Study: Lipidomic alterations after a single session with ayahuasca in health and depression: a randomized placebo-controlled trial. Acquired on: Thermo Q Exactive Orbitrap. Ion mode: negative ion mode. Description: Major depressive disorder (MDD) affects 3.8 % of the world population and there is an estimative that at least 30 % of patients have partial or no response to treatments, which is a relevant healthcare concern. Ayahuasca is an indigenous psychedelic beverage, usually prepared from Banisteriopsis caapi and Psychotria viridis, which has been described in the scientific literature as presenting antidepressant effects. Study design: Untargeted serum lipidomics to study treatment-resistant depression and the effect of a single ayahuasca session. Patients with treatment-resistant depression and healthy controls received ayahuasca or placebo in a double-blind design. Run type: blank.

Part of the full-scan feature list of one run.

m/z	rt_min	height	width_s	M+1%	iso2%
101.0608	13.16	2.4e5	9	-	-
125.0432	13.17	3.9e5	18	-	-
338.9371	13.17	3.8e5	13	-	-
209.0672	13.17	3.8e5	63	-	-
425.0534	13.17	2.0e5	13	-	-
401.2549	13.17	1.9e5	6	-	-
423.2606	13.17	1.9e5	6	-	-
146.0248	13.17	1.7e5	6	-	-
390.0007	13.18	4.7e5	12	-	-
364.9787	13.18	2.7e5	12	-	-
616.3260	13.18	2.5e5	6	-	-
547.3115	13.18	2.4e5	11	-	-
359.9393	13.20	4.3e5	18	-	-
388.0297	13.20	3.0e5	15	-	-
473.2390	13.20	2.2e5	13	-	-
602.9741	13.21	4.1e5	12	-	-
225.9946	13.21	3.7e5	18	-	-
419.2287	13.21	2.8e5	9	-	-
203.0093	13.21	2.8e5	21	-	-
365.9561	13.21	2.6e5	13	-	-
227.1290	13.21	2.5e5	18	-	-
473.2766	13.21	2.2e5	6	-	-
519.2408	13.21	2.1e5	9	-	-
477.3249	13.21	1.5e5	5	-	-
493.3387	13.22	4.6e5	26	-	-
257.0519	13.22	2.8e5	15	-	-
551.0324	13.22	2.8e5	10	-	-
361.0424	13.22	2.4e5	4	-	-
197.0819	13.22	2.4e5	6	-	-
283.1186	13.22	2.3e5	6	-	-
258.9842	13.23	4.3e5	39	-	-
452.2938	13.23	4.2e5	15	-	-
615.3237	13.23	3.9e5	18	-	-
318.0368	13.23	3.2e5	8	-	-
199.1340	13.23	2.8e5	18	-	-
244.0438	13.23	2.7e5	8	-	-
116.9209	13.23	2.6e5	7	-	-
496.9264	13.23	2.5e5	6	-	-
211.0978	13.23	2.3e5	20	-	-
357.2283	13.23	2.2e5	5	-	-
257.1762	13.23	1.9e5	8	-	-
441.9424	13.24	3.9e5	23	-	-
376.9540	13.24	3.7e5	14	-	-
547.9897	13.24	3.4e5	11	-	-
225.0380	13.24	2.6e5	8	-	-
472.0032	13.24	2.5e5	4	-	-
459.2239	13.24	2.0e5	12	-	-
274.9716	13.26	4.1e5	9	-	-
332.9203	13.26	3.8e5	23	-	-
418.9686	13.26	3.0e5	14	-	-
334.9174	13.26	2.9e5	14	-	-
192.9951	13.26	2.0e5	6	-	-
483.0014	13.27	4.0e5	14	-	-
194.9887	13.27	3.1e5	11	-	-
250.9816	13.27	2.6e5	19	-	-
937.8974	13.27	2.6e5	11	-	-
522.9681	13.27	2.4e5	11	-	-
309.0568	13.27	1.6e5	5	-	-
440.9648	13.28	4.6e5	19	-	-
343.1760	13.28	4.1e5	11	-	-
613.0023	13.28	3.3e5	14	-	-
242.0281	13.28	3.2e5	6	-	-
416.9202	13.28	3.2e5	8	-	-
197.9631	13.28	3.2e5	13	-	-
709.0215	13.28	3.0e5	11	-	-
543.2838	13.28	2.8e5	21	-	-
199.0612	13.28	2.6e5	11	-	-
591.3188	13.28	2.6e5	6	-	-
399.2385	13.28	2.5e5	5	-	-
251.0537	13.28	2.4e5	5	-	-
135.0452	13.28	2.4e5	26	-	-
449.0977	13.28	1.9e5	8	-	-
819.5949	13.29	4.0e5	21	-	-
146.0540	13.29	2.8e5	15	-	-
150.0560	13.29	2.7e5	3	-	-
678.9571	13.29	2.7e5	17	-	-
506.9549	13.29	2.3e5	8	-	-
315.0397	13.29	2.1e5	9	-	-
286.0032	13.30	3.2e5	14	-	-
141.0614	13.30	3.1e5	24	-	-
125.0608	13.30	3.1e5	12	-	-
307.9976	13.30	3.1e5	15	-	-
207.0662	13.30	2.7e5	6	-	-
358.9461	13.30	2.6e5	15	-	-
348.9659	13.30	2.4e5	4	-	-
492.9610	13.31	4.6e5	12	-	-
169.0507	13.31	4.6e5	14	-	-
541.3232	13.31	3.9e5	24	-	-
342.9487	13.31	3.6e5	16	-	-
386.9830	13.31	3.0e5	6	-	-
443.0454	13.31	2.9e5	19	-	-
127.9965	13.31	2.9e5	23	-	-
598.9372	13.31	2.6e5	5	-	-
144.1110	13.31	2.5e5	11	-	-
196.9515	13.31	2.4e5	18	-	-
180.0667	13.31	2.1e5	12	-	-
385.1870	13.31	1.9e5	6	-	-
546.0186	13.33	3.9e5	11	-	-
188.9718	13.33	3.1e5	14	-	-
205.9619	13.33	2.8e5	14	-	-
203.0927	13.33	2.7e5	7	-	-
303.0398	13.33	2.6e5	11	-	-
479.3230	13.33	2.6e5	13	-	-
270.9750	13.33	2.1e5	7	-	-
434.9805	13.33	1.9e5	9	-	-
314.9279	13.34	2.9e5	14	-	-
516.9514	13.34	2.7e5	12	-	-
451.9717	13.34	2.1e5	4	-	-
319.0335	13.34	1.9e5	14	-	-
688.9886	13.35	4.8e5	13	-	-
178.9429	13.35	4.6e5	16	-	-
183.0330	13.35	4.0e5	18	-	-
424.9520	13.35	3.9e5	7	-	-
369.9678	13.35	2.8e5	6	-	-
260.9462	13.35	2.4e5	13	-	-
260.9817	13.35	2.4e5	6	-	-
529.0376	13.35	2.0e5	6	-	-
437.0273	13.36	3.1e5	9	-	-
523.3304	13.36	3.1e5	7	-	-
692.9981	13.36	2.7e5	6	-	-
220.9809	13.36	2.6e5	19	-	-
336.9322	13.36	2.3e5	9	-	-
285.0333	13.36	2.0e5	12	-	-
213.0769	13.37	4.4e5	17	-	-
519.0313	13.37	4.0e5	20	-	-
129.9758	13.37	3.7e5	10	-	-
389.0765	13.37	3.6e5	27	-	-
366.0336	13.37	3.3e5	18	-	-
140.9732	13.37	2.6e5	11	-	-
516.9351	13.37	2.4e5	11	-	-
327.1453	13.37	2.2e5	6	-	-
434.9478	13.39	4.7e5	12	-	-
596.9569	13.39	4.7e5	14	-	-
477.9861	13.39	4.7e5	14	-	-
208.9347	13.39	4.0e5	15	-	-
402.9971	13.39	3.2e5	14	-	-
216.9858	13.39	3.1e5	11	-	-
429.2492	13.39	2.3e5	9	-	-
336.9519	13.39	2.1e5	11	-	-
408.9058	13.39	1.6e5	3	-	-
385.0019	13.40	4.1e5	15	-	-
462.9688	13.40	3.8e5	9	-	-
206.9804	13.40	3.5e5	13	-	-
380.0049	13.40	3.0e5	11	-	-
189.0074	13.40	3.0e5	12	-	-
198.1134	13.40	2.3e5	8	-	-
287.0447	13.41	4.5e5	9	-	-
541.9727	13.41	3.9e5	23	-	-
255.9488	13.41	3.6e5	8	-	-
498.9662	13.41	3.5e5	9	-	-
351.0159	13.41	3.3e5	12	-	-
510.9180	13.41	3.2e5	12	-	-
580.9695	13.41	3.1e5	12	-	-
560.9884	13.41	3.0e5	12	-	-
750.9091	13.41	2.9e5	7	-	-
433.0191	13.41	2.8e5	11	-	-
259.1553	13.41	2.6e5	20	-	-
591.0077	13.41	2.5e5	4	-	-
623.9759	13.41	2.3e5	14	-	-
210.9319	13.41	2.0e5	6	-	-
221.9994	13.42	4.6e5	23	-	-
754.9368	13.42	4.2e5	14	-	-
814.9447	13.42	3.6e5	10	-	-
740.9179	13.42	2.8e5	4	-	-
213.0155	13.42	2.7e5	7	-	-
535.9563	13.42	1.8e5	5	-	-
416.9743	13.44	4.1e5	22	-	-
590.9385	13.44	3.7e5	12	-	-
509.0050	13.44	3.6e5	12	-	-
832.9136	13.44	3.3e5	10	-	-
232.9789	13.44	3.2e5	11	-	-
301.1656	13.44	2.2e5	18	-	-
830.9207	13.45	4.2e5	11	-	-
188.0105	13.45	3.2e5	8	-	-
362.0156	13.45	3.1e5	14	-	-
636.9751	13.45	3.0e5	12	-	-
382.9817	13.45	2.5e5	9	-	-
657.9571	13.45	2.3e5	5	-	-
572.9427	13.45	2.2e5	7	-	-
552.9707	13.46	4.8e5	8	-	-
518.9655	13.46	4.7e5	12	-	-
748.9196	13.46	4.4e5	9	-	-
309.0318	13.46	4.4e5	35	-	-
732.9469	13.46	3.8e5	12	-	-
336.9670	13.46	3.8e5	8	-	-
542.9915	13.46	3.7e5	15	-	-
201.0158	13.46	3.7e5	9	-	-
219.9991	13.46	3.6e5	10	-	-
617.9588	13.46	3.4e5	10	-	-
576.9498	13.46	3.0e5	4	-	-
738.9588	13.46	2.8e5	7	-	-
785.0069	13.46	2.7e5	14	-	-
407.1842	13.46	2.2e5	15	-	-
438.1987	13.46	1.6e5	10	-	-
618.9772	13.47	4.2e5	15	-	-
536.9744	13.47	3.9e5	9	-	-
157.0356	13.47	3.3e5	12	-	-
569.9506	13.47	3.0e5	9	-	-
502.9883	13.47	2.7e5	7	-	-
552.2660	13.47	2.4e5	17	-	-
